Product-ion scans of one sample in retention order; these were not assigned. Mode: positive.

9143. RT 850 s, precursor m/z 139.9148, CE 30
M/Z, rel_int
119.283, 1.00
116.971, 0.96
53.289, 0.94
53.769, 0.90
95.086, 0.88

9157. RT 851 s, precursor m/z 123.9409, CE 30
M/Z, rel_int
103.018, 1.00

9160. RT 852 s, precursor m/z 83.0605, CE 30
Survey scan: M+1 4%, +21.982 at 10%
M/Z, rel_int
83.061, 1.00

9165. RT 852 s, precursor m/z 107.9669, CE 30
M/Z, rel_int
100.384, 1.00

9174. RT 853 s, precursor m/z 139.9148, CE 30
M/Z, rel_int
116.972, 1.00
67.269, 0.77
108.689, 0.75
58.962, 0.74
133.295, 0.73
72.482, 0.73
76.174, 0.67

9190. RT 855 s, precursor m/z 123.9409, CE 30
M/Z, rel_int
124.087, 1.00
124.040, 0.83
124.077, 0.23
124.112, 0.11

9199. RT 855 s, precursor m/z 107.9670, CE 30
M/Z, rel_int
86.193, 1.00

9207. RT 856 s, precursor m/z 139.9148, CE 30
M/Z, rel_int
100.574, 1.00
76.559, 0.92
70.788, 0.92
100.901, 0.90
56.970, 0.83

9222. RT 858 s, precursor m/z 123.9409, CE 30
M/Z, rel_int
55.362, 1.00
92.524, 0.92
89.741, 0.86
101.401, 0.83
80.420, 0.77

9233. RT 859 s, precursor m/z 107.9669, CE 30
M/Z, rel_int
80.050, 1.00
72.923, 0.87

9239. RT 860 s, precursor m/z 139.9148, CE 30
M/Z, rel_int
55.464, 1.00
71.565, 0.91
85.361, 0.91
100.660, 0.81
62.424, 0.77
58.308, 0.76

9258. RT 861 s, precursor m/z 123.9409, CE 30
M/Z, rel_int
58.084, 1.00

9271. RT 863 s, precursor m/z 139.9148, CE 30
M/Z, rel_int
71.171, 1.00
94.054, 0.82
107.585, 0.81

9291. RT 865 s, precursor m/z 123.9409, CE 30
M/Z, rel_int
83.060, 1.00

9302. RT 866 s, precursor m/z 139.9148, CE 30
M/Z, rel_int
116.972, 1.00
90.469, 0.57
86.094, 0.54

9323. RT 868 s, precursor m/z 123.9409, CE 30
M/Z, rel_int
82.994, 1.00
89.902, 0.88

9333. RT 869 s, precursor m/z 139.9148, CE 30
M/Z, rel_int
116.972, 1.00
89.792, 0.73
113.692, 0.68
54.670, 0.60
100.136, 0.59
55.887, 0.57

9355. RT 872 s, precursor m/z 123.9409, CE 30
M/Z, rel_int
124.087, 1.00
124.040, 0.81
124.112, 0.18
124.077, 0.15

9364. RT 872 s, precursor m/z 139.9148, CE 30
M/Z, rel_int
116.972, 1.00
78.303, 0.97
89.395, 0.90
83.344, 0.79
121.262, 0.78

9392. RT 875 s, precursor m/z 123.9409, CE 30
M/Z, rel_int
120.081, 1.00

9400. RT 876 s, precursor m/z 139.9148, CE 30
M/Z, rel_int
116.972, 1.00
56.573, 0.56
121.402, 0.51
81.499, 0.41

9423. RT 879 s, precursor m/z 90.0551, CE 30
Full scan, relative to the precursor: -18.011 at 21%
M/Z, rel_int
58.656, 1.00

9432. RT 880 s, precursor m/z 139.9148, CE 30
M/Z, rel_int
116.972, 1.00
115.206, 0.61
106.887, 0.59
75.335, 0.57

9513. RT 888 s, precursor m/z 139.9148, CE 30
M/Z, rel_int
116.972, 1.00
104.300, 0.87
105.653, 0.78
107.495, 0.77
74.823, 0.71

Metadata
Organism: Arabidopsis thaliana
MS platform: Thermo Q Exactive HF hybrid Orbitrap
This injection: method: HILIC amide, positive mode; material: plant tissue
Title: Arabidopsis Nit1 knockout metabolomics
